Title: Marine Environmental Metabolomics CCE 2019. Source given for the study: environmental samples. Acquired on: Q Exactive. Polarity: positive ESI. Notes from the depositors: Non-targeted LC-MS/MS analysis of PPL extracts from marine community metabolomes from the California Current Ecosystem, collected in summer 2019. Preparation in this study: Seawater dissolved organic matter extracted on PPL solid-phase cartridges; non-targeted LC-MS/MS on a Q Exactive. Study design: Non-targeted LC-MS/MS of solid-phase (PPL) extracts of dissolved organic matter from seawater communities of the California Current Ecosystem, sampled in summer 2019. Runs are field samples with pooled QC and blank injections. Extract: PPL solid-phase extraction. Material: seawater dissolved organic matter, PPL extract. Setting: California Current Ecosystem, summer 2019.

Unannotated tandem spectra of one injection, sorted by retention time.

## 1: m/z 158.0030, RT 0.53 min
{"ions": {"130.017": 5, "125.003": 100, "111.969": 4, "106.992": 77, "102.023": 3, "97.008": 54, "78.998": 17}}

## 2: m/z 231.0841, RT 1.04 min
{"ions": {"231.084": 100, "213.125": 5, "213.066": 6, "195.078": 3, "185.096": 4, "167.082": 3, "157.100": 3, "153.066": 3, "153.055": 3, "140.071": 3, "130.087": 4, "126.055": 5, "114.055": 4, "111.044": 7, "110.061": 4, "107.050": 3, "98.060": 3, "97.029": 4, "85.029": 3, "84.045": 3, "83.050": 3, "81.034": 3}}

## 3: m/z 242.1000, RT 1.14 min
{"ions": {"242.099": 100, "224.164": 3, "224.129": 3, "224.092": 4, "210.076": 2, "206.117": 2, "206.081": 2, "201.073": 2, "196.133": 2, "196.095": 2, "182.117": 3, "182.081": 2, "178.086": 3, "168.102": 3, "164.107": 2, "154.086": 2, "150.091": 3, "150.055": 2, "124.076": 2, "110.060": 2, "108.081": 2, "98.060": 2}}

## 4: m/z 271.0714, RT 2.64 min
{"ions": {"271.072": 100, "254.101": 2, "253.122": 2, "253.060": 2, "239.103": 1, "235.097": 1, "229.119": 1, "226.108": 1, "224.984": 1, "211.109": 2, "208.097": 1, "194.081": 1, "165.091": 1, "151.076": 1, "137.060": 1, "124.076": 1, "123.081": 1, "119.086": 1, "109.065": 1, "105.070": 1, "93.071": 1, "83.050": 1}}

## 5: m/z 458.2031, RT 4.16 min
{"ions": {"441.128": 44, "423.167": 100, "423.126": 83, "405.156": 92, "405.117": 60, "395.131": 67, "387.146": 51, "377.161": 64, "377.123": 79, "363.105": 56, "359.150": 70, "359.112": 54, "345.134": 44, "345.097": 62, "341.139": 41, "331.118": 41, "317.139": 40, "317.103": 54, "299.129": 46, "285.113": 37, "257.118": 45, "111.045": 38}}

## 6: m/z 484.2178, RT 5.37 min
{"ions": {"467.204": 41, "449.192": 100, "449.137": 58, "435.120": 57, "431.174": 95, "421.142": 39, "417.157": 44, "417.118": 53, "403.183": 56, "403.132": 42, "389.161": 38, "389.118": 67, "387.272": 39, "385.167": 50, "371.151": 70, "357.133": 40, "343.155": 41, "343.118": 48, "329.139": 43, "311.128": 42, "297.112": 39, "255.102": 44}}

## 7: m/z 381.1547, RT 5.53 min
{"ions": {"381.160": 100, "363.143": 82, "349.136": 69, "345.133": 48, "335.150": 39, "331.120": 46, "321.137": 45, "317.139": 54, "303.125": 76, "299.165": 37, "285.113": 51, "275.128": 52, "271.133": 45, "257.117": 67, "243.101": 66, "229.122": 54, "229.085": 37, "215.107": 57, "201.091": 42, "187.112": 38, "173.096": 51, "157.101": 39}}

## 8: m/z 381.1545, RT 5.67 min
{"ions": {"381.159": 100, "363.143": 63, "349.134": 70, "345.171": 40, "345.133": 43, "335.150": 38, "331.119": 45, "321.138": 41, "317.139": 54, "303.124": 76, "289.109": 41, "285.149": 37, "285.113": 56, "275.129": 45, "271.133": 49, "261.111": 39, "257.118": 73, "243.101": 61, "229.122": 53, "215.107": 62, "201.091": 41, "173.096": 38}}

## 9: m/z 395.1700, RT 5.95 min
{"ions": {"395.174": 93, "378.158": 52, "377.160": 91, "363.152": 96, "359.150": 62, "345.135": 52, "331.155": 55, "330.206": 49, "317.139": 80, "299.129": 77, "289.144": 52, "285.113": 51, "271.134": 75, "257.117": 62, "243.138": 52, "243.101": 48, "229.122": 55, "215.107": 50, "164.107": 52, "161.096": 72, "135.081": 100, "107.086": 72}}

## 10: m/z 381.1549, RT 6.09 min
{"ions": {"381.150": 92, "363.143": 61, "349.248": 76, "349.131": 77, "331.118": 74, "321.135": 60, "317.139": 70, "303.123": 100, "285.149": 61, "285.112": 77, "275.128": 79, "271.133": 57, "261.112": 62, "257.118": 95, "243.138": 57, "243.101": 98, "229.122": 81, "215.107": 92, "201.091": 67, "187.112": 66, "173.096": 69, "157.101": 62}}

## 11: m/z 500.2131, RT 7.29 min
{"ions": {"465.227": 49, "451.154": 100, "433.188": 57, "433.137": 59, "423.165": 54, "405.150": 85, "391.136": 66, "387.186": 65, "373.166": 50, "373.128": 81, "359.150": 62, "355.155": 50, "345.134": 67, "341.102": 49, "331.118": 48, "327.160": 51, "327.123": 69, "313.108": 54, "299.128": 48, "285.113": 61, "271.097": 48, "269.118": 48}}

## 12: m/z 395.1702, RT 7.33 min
{"ions": {"395.169": 100, "377.157": 50, "363.143": 71, "345.133": 63, "335.150": 48, "317.139": 95, "303.159": 44, "303.123": 69, "299.128": 59, "289.144": 54, "285.112": 75, "275.128": 48, "271.133": 62, "257.117": 90, "243.101": 65, "239.107": 61, "229.122": 70, "215.107": 65, "211.112": 54, "201.091": 48, "187.112": 48, "173.096": 45}}

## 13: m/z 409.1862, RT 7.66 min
{"ions": {"377.162": 59, "359.149": 72, "349.166": 46, "331.155": 91, "317.139": 81, "313.144": 59, "299.129": 100, "285.149": 63, "281.118": 46, "271.133": 81, "271.097": 46, "257.117": 73, "253.123": 60, "243.138": 56, "243.102": 46, "239.107": 48, "229.122": 54, "225.128": 49, "215.107": 50, "211.112": 53, "201.091": 47, "173.096": 46}}

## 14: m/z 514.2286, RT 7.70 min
{"ions": {"479.184": 52, "465.176": 85, "447.157": 87, "433.144": 56, "419.169": 83, "405.154": 72, "387.142": 100, "373.127": 56, "369.130": 51, "359.150": 71, "355.118": 58, "345.134": 54, "341.139": 63, "327.123": 78, "317.139": 49, "313.108": 54, "309.113": 58, "299.129": 67, "285.113": 61, "281.117": 61, "167.071": 53, "109.065": 49}}

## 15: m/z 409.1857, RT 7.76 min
{"ions": {"377.162": 57, "359.150": 44, "332.121": 100, "331.155": 63, "331.118": 39, "317.139": 52, "313.144": 57, "299.128": 74, "285.149": 45, "272.100": 80, "271.133": 72, "271.097": 52, "257.117": 52, "253.124": 45, "243.138": 46, "243.102": 44, "239.107": 41, "229.123": 56, "225.128": 42, "215.107": 40, "211.112": 47, "201.091": 38}}

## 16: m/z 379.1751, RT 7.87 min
{"ions": {"379.174": 100, "361.163": 45, "347.148": 70, "329.139": 57, "319.155": 67, "301.144": 100, "287.128": 64, "283.133": 48, "273.149": 54, "269.117": 61, "259.133": 56, "255.138": 52, "245.117": 40, "241.122": 81, "227.107": 65, "217.122": 39, "213.127": 59, "213.092": 45, "199.112": 47, "185.096": 38, "171.117": 42, "157.101": 41}}

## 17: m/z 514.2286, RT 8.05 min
{"ions": {"465.173": 100, "447.206": 47, "447.152": 45, "433.143": 47, "419.168": 68, "415.130": 48, "405.153": 69, "401.156": 40, "387.140": 74, "373.126": 48, "359.150": 39, "355.149": 40, "355.119": 53, "345.134": 41, "341.138": 46, "327.123": 61, "317.139": 45, "313.143": 40, "299.128": 48, "295.133": 39, "285.113": 40, "271.134": 40}}

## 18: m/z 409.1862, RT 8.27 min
{"ions": {"409.190": 97, "377.160": 91, "359.149": 54, "349.165": 48, "331.154": 84, "327.123": 47, "317.139": 84, "299.128": 98, "289.144": 47, "285.149": 59, "285.112": 55, "271.133": 100, "257.117": 74, "253.122": 54, "243.138": 63, "243.101": 49, "239.107": 67, "229.122": 78, "225.128": 47, "215.107": 62, "211.112": 64, "95.050": 78}}

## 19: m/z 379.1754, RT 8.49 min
{"ions": {"379.174": 100, "361.204": 40, "347.149": 70, "329.139": 47, "319.155": 60, "305.139": 41, "301.144": 77, "287.128": 80, "283.133": 38, "273.149": 52, "269.118": 59, "259.133": 69, "245.117": 42, "241.123": 82, "231.138": 40, "227.106": 76, "213.128": 58, "213.092": 47, "203.107": 39, "199.112": 57, "171.117": 49, "157.101": 44}}

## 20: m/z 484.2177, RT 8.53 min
{"ions": {"435.207": 51, "435.155": 100, "417.201": 80, "417.151": 60, "407.166": 59, "403.131": 59, "389.204": 54, "389.155": 74, "385.168": 55, "375.186": 50, "375.141": 74, "357.171": 75, "357.133": 88, "343.155": 56, "343.118": 62, "329.139": 72, "315.123": 67, "311.128": 49, "297.149": 51, "297.112": 63, "269.118": 55, "241.123": 51}}

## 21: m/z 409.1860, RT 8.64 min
{"ions": {"409.190": 94, "377.160": 71, "359.147": 49, "349.166": 48, "331.154": 89, "317.139": 96, "299.129": 98, "289.144": 59, "285.149": 53, "285.113": 51, "271.133": 100, "257.117": 88, "253.122": 59, "243.138": 66, "243.101": 58, "239.107": 76, "229.122": 82, "215.107": 57, "211.112": 55, "187.112": 50, "173.096": 53, "157.101": 50}}

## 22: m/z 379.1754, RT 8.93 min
{"ions": {"379.173": 74, "347.151": 100, "329.175": 44, "319.155": 69, "315.126": 45, "301.144": 76, "287.164": 44, "287.129": 92, "273.150": 51, "269.118": 54, "259.133": 76, "245.117": 46, "241.123": 74, "227.107": 72, "213.127": 49, "199.112": 63, "185.133": 47, "185.096": 45, "173.096": 46, "171.117": 49, "157.101": 49, "119.086": 45}}

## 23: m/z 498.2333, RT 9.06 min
{"ions": {"449.175": 100, "431.208": 54, "431.156": 46, "421.185": 50, "417.148": 61, "403.170": 49, "399.186": 42, "389.157": 89, "378.191": 53, "371.188": 44, "371.147": 67, "357.169": 47, "357.133": 59, "343.154": 51, "339.125": 41, "329.138": 60, "311.128": 52, "297.112": 42, "283.134": 50, "269.118": 49, "255.138": 41, "227.108": 37}}

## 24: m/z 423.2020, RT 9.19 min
{"ions": {"391.175": 73, "373.164": 57, "345.170": 99, "331.155": 81, "313.144": 100, "299.128": 82, "285.149": 95, "281.118": 58, "271.133": 95, "257.154": 53, "253.123": 84, "243.138": 69, "239.107": 57, "229.123": 62, "225.128": 69, "215.107": 58, "211.112": 61, "173.096": 58, "171.117": 57, "109.065": 54, "107.086": 60, "95.050": 56}}

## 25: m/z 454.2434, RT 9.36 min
{"ions": {"437.225": 40, "419.207": 65, "405.196": 100, "405.151": 36, "387.180": 84, "373.165": 64, "359.186": 79, "355.154": 58, "345.170": 69, "345.133": 46, "341.175": 42, "327.159": 90, "313.144": 43, "299.165": 58, "295.133": 36, "285.149": 45, "285.113": 36, "281.154": 38, "267.138": 46, "253.123": 36, "184.073": 74, "104.107": 65}}

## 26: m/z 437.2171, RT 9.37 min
{"ions": {"437.222": 100, "405.194": 39, "361.200": 23, "345.171": 21, "331.083": 17, "327.160": 28, "313.144": 21, "299.165": 22, "299.128": 18, "285.149": 20, "285.113": 17, "267.138": 23, "253.123": 17, "239.143": 17, "197.132": 17, "173.096": 19, "157.101": 21, "145.101": 17, "121.101": 17, "119.086": 17, "109.065": 19, "107.086": 17}}

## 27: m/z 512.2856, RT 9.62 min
{"ions": {"463.192": 100, "431.160": 43, "403.170": 54, "385.160": 37, "371.148": 36, "357.171": 40, "353.137": 32, "343.154": 33, "325.143": 37, "311.128": 36, "297.149": 40, "283.133": 35, "213.127": 39, "184.074": 41, "161.096": 33, "133.101": 33, "121.101": 37, "119.086": 36, "109.102": 36, "109.065": 39, "107.086": 40, "95.086": 38}}

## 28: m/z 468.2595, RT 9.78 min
{"ions": {"451.242": 34, "433.223": 39, "419.213": 100, "419.165": 42, "401.197": 74, "387.182": 58, "373.201": 73, "369.170": 43, "359.186": 61, "341.175": 70, "327.160": 42, "313.180": 50, "313.144": 35, "299.165": 54, "285.149": 36, "281.154": 53, "267.139": 34, "184.073": 55, "145.101": 33, "133.101": 35, "107.086": 38, "104.108": 53}}

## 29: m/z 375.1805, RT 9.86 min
{"ions": {"375.178": 100, "343.192": 53, "343.154": 75, "315.195": 45, "315.160": 75, "301.144": 42, "297.185": 37, "297.149": 58, "283.170": 48, "283.133": 85, "269.154": 54, "265.123": 44, "255.138": 76, "241.123": 56, "237.127": 49, "227.107": 43, "223.112": 39, "209.133": 43, "199.112": 37, "195.117": 42, "157.101": 41, "145.101": 40}}

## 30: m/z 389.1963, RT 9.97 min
{"ions": {"389.194": 100, "357.170": 80, "339.160": 35, "329.175": 71, "325.144": 37, "315.160": 36, "311.164": 62, "297.149": 82, "283.167": 36, "283.136": 39, "279.138": 38, "269.154": 72, "255.139": 59, "251.144": 50, "237.129": 46, "223.113": 36, "209.133": 41, "195.117": 41, "157.101": 39, "133.101": 35, "121.102": 37, "119.086": 42}}
